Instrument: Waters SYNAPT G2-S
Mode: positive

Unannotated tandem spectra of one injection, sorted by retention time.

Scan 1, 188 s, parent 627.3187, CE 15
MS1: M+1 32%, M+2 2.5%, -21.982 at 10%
213.0806 1
225.0538 1
274.1425 3
278.0017 2
283.0947 1
292.0973 2
569.3151 17
570.3126 5
580.2803 2
627.3201 100

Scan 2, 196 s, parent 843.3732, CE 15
690.3232 6
725.3273 5
727.0681 4
727.5994 4
804.1198 5
819.6145 4
838.8679 9
839.3806 7
840.5082 4
843.3752 100

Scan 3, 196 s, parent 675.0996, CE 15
136.0788 39
623.6696 41
624.6725 40
641.0865 38
641.5292 100
648.8707 46
653.0891 38
664.5818 52
673.3311 38
675.0979 66

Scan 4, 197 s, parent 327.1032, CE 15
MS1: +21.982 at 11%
109.1015 54
121.1030 68
131.0491 47
137.0982 43
144.0578 72
167.1046 44
177.0022 54
179.8987 76
209.8769 50
227.8854 100

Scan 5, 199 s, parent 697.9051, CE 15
120.0821 85
136.0745 100
574.7400 72
620.3082 80
669.2473 75
685.1068 82
686.5041 85
688.9041 82
693.6500 75
694.8902 82

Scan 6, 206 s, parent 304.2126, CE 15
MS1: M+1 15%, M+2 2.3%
108.0802 70
111.0450 67
121.0891 84
123.0819 55
131.0853 57
138.0954 47
180.1017 58
209.8740 100
210.8745 44
210.8813 42

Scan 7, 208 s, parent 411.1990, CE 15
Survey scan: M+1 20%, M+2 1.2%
129.0502 18
135.1184 19
137.0423 20
161.0449 26
189.0231 17
218.2172 21
235.1646 100
239.1268 23
332.2436 20
401.4918 32

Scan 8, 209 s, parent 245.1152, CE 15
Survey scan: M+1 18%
119.0877 47
128.0649 100
156.0799 60
161.0259 51
161.0838 44
163.9931 82
173.0757 64
175.0902 74
184.0617 51
207.0321 47

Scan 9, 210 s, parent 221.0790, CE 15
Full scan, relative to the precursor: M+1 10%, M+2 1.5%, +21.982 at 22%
130.9788 57
139.1427 100
147.0988 62
150.9674 56
151.9918 48
158.9689 58
168.8160 40
169.8585 44
174.0247 57
206.1671 48

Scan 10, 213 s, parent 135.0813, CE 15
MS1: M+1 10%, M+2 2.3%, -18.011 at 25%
121.0416 100
135.0804 92

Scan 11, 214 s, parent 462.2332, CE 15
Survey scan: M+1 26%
117.0717 18
121.1039 19
125.0222 16
133.0601 17
205.9988 16
219.0336 16
223.9853 16
287.0874 18
446.1341 16
462.2294 100

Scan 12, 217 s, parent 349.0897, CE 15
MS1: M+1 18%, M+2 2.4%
117.0697 70
135.0806 72
142.9868 72
150.9863 84
177.0542 88
185.9746 88
248.9508 100
265.9788 81
276.1878 72
285.1281 86

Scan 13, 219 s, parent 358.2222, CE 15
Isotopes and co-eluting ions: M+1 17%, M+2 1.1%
105.0715 55
111.8950 58
151.1113 100
152.1157 60
159.1166 65
166.0861 98
183.0846 55
183.1009 56
358.2194 80
358.2265 73

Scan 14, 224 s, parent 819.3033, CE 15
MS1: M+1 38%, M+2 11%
403.1363 5
421.1470 100
422.1500 19

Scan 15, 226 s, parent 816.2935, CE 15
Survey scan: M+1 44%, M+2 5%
311.1248 6
421.1461 100

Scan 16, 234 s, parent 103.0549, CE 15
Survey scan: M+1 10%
103.0581 100

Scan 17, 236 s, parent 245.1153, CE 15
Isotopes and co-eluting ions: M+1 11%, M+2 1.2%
100.8577 36
128.0613 42
141.0706 34
142.0787 37
155.0856 64
168.0946 32
183.1171 49
203.0906 26
206.9444 39
245.1184 100

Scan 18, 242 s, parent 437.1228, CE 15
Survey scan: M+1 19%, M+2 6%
259.0958 93
260.0956 86
301.1004 58
302.1079 48
303.0896 79
356.1162 100
357.1180 42
363.1008 40
418.1205 38
437.1222 88

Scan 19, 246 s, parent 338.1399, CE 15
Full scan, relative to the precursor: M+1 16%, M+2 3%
128.8955 46
145.0989 43
200.0281 60
226.9982 46
231.0501 36
257.0470 100
264.1087 66
277.0825 46
317.0676 58
338.1350 53

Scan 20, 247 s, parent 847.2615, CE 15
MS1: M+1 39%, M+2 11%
417.1149 4
435.1258 100
436.1293 20

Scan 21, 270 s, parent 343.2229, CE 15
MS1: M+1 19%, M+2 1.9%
141.0697 100
174.0120 50
206.0998 73
209.8729 62
210.8006 62
216.0787 53
226.0694 62
267.1783 100
295.1104 59
343.2221 61

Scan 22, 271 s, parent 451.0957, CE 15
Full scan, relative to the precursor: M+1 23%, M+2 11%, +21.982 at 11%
174.0133 70
201.0544 64
203.0671 58
203.0730 100
257.1113 78
275.0602 79
275.1456 92
278.7433 52
289.0710 59
317.0668 47

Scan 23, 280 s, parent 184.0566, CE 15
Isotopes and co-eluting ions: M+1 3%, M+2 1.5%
119.0848 35
125.1086 37
141.0689 100
154.0632 49
155.0848 51
156.0879 63
161.0945 53
165.0714 60

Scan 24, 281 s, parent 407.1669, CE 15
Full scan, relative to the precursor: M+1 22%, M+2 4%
199.0275 13
213.1904 13
217.1239 16
233.1499 20
235.1678 15
236.0418 12
241.0833 13
253.9279 14
309.8068 11
407.1682 100

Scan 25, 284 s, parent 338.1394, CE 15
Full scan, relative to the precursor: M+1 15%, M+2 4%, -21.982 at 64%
136.1296 100
177.0525 79
218.0260 48
239.9473 51
260.8955 49
308.7746 46
309.9347 46
329.8482 79
335.1523 48
338.1421 94

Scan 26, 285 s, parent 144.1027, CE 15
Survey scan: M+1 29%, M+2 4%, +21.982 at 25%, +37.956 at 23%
115.0535 18
116.0587 16
144.0995 100

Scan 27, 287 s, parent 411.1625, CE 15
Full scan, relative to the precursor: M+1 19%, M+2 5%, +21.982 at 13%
140.9823 100
165.0240 69
171.0685 78
226.0979 84
233.1520 98
281.0655 85
282.8162 71
304.1890 98
339.0664 75
347.2835 71

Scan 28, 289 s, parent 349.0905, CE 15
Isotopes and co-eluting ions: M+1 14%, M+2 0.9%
121.0299 81
171.0103 67
178.1721 54
195.0686 87
241.8854 53
253.2541 100
269.1823 83
282.1824 68
330.9176 50
340.3581 50

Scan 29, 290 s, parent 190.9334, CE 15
115.0552 97
116.0550 79
116.0641 85
117.0710 76
131.0494 100
131.0733 71
139.0067 71
145.1017 94
174.1521 68
189.0519 88

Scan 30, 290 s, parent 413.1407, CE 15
136.0626 58
194.0911 60
194.1189 71
211.0556 72
238.1498 100
315.9858 60
322.1468 75
333.1271 77
333.1394 62
409.3523 66

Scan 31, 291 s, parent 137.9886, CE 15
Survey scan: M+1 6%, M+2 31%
112.1206 100

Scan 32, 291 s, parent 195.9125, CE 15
113.9645 53
124.9038 25
128.0628 41
131.1033 100
144.0573 42
150.1245 25
154.0633 61
158.0868 34
170.0650 30
191.0692 35

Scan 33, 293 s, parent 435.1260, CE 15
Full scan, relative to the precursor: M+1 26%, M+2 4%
259.0909 8
259.0986 7
301.1054 8
309.0710 6
325.1010 6
353.0986 44
355.1131 10
417.1068 6
417.1192 6
435.1259 100

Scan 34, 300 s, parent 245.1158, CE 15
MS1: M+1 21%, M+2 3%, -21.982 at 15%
103.0561 40
107.0851 100
117.0686 70
122.9739 45
130.9091 41
145.1029 76
150.9137 43
151.0723 46
189.0896 43
203.1103 48

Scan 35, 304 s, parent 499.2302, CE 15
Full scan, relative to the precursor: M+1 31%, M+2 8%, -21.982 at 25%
134.9372 2
292.9103 2
318.0559 2
320.8035 2
335.1294 1
342.0056 2
405.0355 2
418.7276 2
486.2851 2
499.2297 100

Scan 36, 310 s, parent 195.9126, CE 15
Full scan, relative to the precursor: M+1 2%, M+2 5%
106.0794 71
109.1051 100
113.0394 56
115.9611 53
120.0028 56
122.0978 79
131.9542 59
138.9654 79
154.0666 59
166.9508 76

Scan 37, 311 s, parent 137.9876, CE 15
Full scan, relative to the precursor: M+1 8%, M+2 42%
115.0535 100

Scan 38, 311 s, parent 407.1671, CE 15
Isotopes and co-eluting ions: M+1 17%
150.0239 33
176.9057 36
199.1463 34
202.9978 35
215.8944 39
231.1346 100
233.1192 46
235.1312 46
344.8200 36
393.2290 36

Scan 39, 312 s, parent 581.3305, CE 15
226.1174 76
240.1770 63
265.0477 67
331.6554 63
354.1148 82
397.6775 63
406.7371 84
455.2624 88
473.8810 100
492.5661 97

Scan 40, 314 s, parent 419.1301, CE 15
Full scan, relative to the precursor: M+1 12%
133.0634 54
159.9617 23
166.0023 23
176.0113 23
190.0505 22
198.0154 28
243.0968 36
245.1160 100
246.1166 49
311.7241 21

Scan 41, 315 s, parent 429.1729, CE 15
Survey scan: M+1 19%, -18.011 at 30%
117.0713 51
118.9222 43
131.0843 50
155.0850 63
173.0995 40
200.1511 38
251.2321 59
253.1458 100
334.1047 53
383.0026 41

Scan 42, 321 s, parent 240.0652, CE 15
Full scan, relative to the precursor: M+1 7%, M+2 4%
119.9691 30
133.9130 36
139.0285 30
151.0765 100
156.9247 50
159.1177 67
165.0699 55
167.0006 43
197.0647 41
201.0134 30

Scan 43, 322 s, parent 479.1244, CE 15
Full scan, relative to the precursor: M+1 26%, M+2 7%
119.0182 6
153.0220 40
159.1163 7
171.0326 6
183.0335 8
285.0789 8
303.0915 100
304.0932 22
305.0954 10
479.1239 38

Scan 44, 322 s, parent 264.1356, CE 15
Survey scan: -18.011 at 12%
107.0507 12
123.0815 12
138.0698 33
151.0758 100
151.9215 11
152.0800 30
189.0946 15
191.1051 14
218.1252 11
229.1209 18

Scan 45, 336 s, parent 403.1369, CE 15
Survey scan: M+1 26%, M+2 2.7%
117.0711 100
129.1053 68
159.1184 63
169.0553 58
215.8892 63
230.8756 63
268.0757 98
275.1425 63
305.0938 74
337.1345 66

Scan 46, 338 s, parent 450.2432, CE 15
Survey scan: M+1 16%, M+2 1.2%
123.0455 27
137.0602 10
175.0198 11
274.1457 30
275.1650 13
276.1607 92
277.1589 13
277.1809 11
378.3900 11
450.2443 100

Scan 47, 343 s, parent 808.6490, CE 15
676.0635 52
701.6329 47
702.3368 41
716.3254 45
751.6589 41
760.5835 59
773.6780 52
784.8598 50
796.0074 57
796.8364 100

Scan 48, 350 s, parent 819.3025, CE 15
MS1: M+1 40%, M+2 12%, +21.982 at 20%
245.1151 100
246.1183 13
421.1459 51
422.1512 10

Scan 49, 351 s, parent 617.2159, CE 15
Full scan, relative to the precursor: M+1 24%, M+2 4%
159.1183 96
203.0723 80
227.2614 62
269.1425 60
390.0822 80
447.1848 100
533.8118 61
541.0635 68
575.0903 69
602.2213 67

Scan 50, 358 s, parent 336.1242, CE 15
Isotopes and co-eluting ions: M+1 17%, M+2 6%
115.0555 11
117.0714 13
157.8212 14
181.0648 13
213.1604 10
248.1084 12
263.8739 14
294.1156 16
331.1513 11
336.1254 100

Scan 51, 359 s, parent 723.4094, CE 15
120.0551 45
152.1431 50
425.6671 42
483.0959 48
517.6288 51
539.4541 54
564.3180 100
616.0848 57
665.5565 77
720.6058 41

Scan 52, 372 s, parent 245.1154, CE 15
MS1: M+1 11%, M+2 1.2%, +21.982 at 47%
105.0715 86
118.0648 46
119.0850 52
128.0606 73
131.0499 58
132.9034 50
139.0555 42
202.0313 100
230.0939 71
245.1139 41

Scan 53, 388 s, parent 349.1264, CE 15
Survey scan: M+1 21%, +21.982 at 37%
105.0712 59
128.0631 73
142.0775 58
143.0869 100
147.1161 89
149.0956 49
171.1175 67
273.0874 49
277.6911 57
316.0646 51

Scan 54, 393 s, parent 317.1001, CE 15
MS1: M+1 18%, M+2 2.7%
119.0850 100
122.0829 87
128.0627 63
132.0885 68
157.0608 66
199.1132 70
200.1035 59
209.1328 59
211.1456 59
315.1400 67

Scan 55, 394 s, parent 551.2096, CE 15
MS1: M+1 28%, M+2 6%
195.0687 14
331.1172 7
359.2177 6
375.1777 100
375.2111 7
376.1815 25
377.2394 6
378.2633 6
379.1599 7
379.2504 5

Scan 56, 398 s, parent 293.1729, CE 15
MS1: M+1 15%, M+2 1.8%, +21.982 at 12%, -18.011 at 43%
105.0703 100
115.0554 71
131.0874 76
145.1025 75
153.0688 92
161.1305 74
166.0026 69
180.1014 84
189.0204 57
205.0681 82

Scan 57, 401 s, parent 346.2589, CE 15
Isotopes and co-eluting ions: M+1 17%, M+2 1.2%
105.0727 31
128.0614 45
153.0182 40
178.0885 42
187.0109 28
197.0655 44
215.0768 38
237.1609 43
243.1514 100
273.8664 31

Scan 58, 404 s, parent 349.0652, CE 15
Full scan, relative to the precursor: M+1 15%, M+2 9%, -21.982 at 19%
100.9952 47
152.0309 48
186.0174 70
191.1077 72
217.8319 100
242.7292 49
248.8609 74
273.0667 56
309.0283 66
335.6886 42

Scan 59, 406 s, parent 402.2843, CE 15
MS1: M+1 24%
143.0876 38
153.9126 100
167.0748 31
217.0388 56
217.0526 23
228.0196 22
245.1103 21
245.1535 22
272.8363 19
377.4529 29

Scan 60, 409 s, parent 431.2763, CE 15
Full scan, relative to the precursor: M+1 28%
126.9485 70
128.9954 35
159.1166 52
178.9633 55
181.0111 37
215.0517 34
219.0771 100
259.1719 40
359.6715 42
431.2748 43
